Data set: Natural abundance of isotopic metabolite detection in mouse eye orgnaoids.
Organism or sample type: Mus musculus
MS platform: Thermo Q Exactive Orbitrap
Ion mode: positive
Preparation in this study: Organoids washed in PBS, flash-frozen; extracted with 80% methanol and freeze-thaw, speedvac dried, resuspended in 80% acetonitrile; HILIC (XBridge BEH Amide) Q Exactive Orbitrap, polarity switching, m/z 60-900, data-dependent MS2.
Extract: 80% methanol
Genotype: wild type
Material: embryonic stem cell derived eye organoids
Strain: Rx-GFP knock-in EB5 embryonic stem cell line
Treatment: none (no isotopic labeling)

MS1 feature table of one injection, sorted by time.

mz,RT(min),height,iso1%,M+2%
228.9923,13.93,1.6e5,-,-
354.0090,13.93,1.5e5,-,-
268.9703,13.93,1.5e5,-,-
580.9712,13.93,1.1e5,-,-
87.0997,13.93,1.0e5,-,-
148.0243,13.93,9.7e4,-,-
505.9537,13.93,9.4e4,-,-
136.0757,13.93,8.6e4,-,-
813.9957,13.96,4.1e5,-,-
638.0097,13.96,3.8e5,-,-
802.0147,13.96,3.8e5,-,-
854.9962,13.96,3.5e5,-,-
691.4931,13.96,3.2e5,-,-
761.5138,13.96,2.0e5,-,-
703.4727,13.96,1.9e5,-,-
272.0063,13.96,1.4e5,-,-
132.1305,13.96,9.5e4,-,-
732.4948,13.98,2.9e5,-,-
884.0168,13.98,2.6e5,55,-
609.9915,13.98,1.8e5,-,-
843.5166,13.98,1.8e5,-,-
796.9547,13.98,1.7e5,-,-
780.9795,13.98,1.1e5,-,-
108.2496,13.98,8.8e4,-,-
121.0647,13.98,8.4e4,-,-
720.0125,14.01,5.9e5,-,-
681.0161,14.01,4.9e5,-,-
173.0781,14.01,3.1e5,-,-
225.2047,14.01,2.4e5,-,-
230.1197,14.01,2.4e5,-,-
662.4724,14.01,1.5e5,-,-
384.0213,14.01,1.4e5,-,-
137.0684,14.01,1.4e5,-,-
218.0092,14.01,1.0e5,-,-
268.9787,14.04,4.2e5,-,-
814.4966,14.04,2.1e5,-,-
720.5132,14.04,1.7e5,-,-
679.5121,14.04,1.5e5,-,-
139.0864,14.04,1.1e5,-,-
84.5548,14.04,8.6e4,-,-
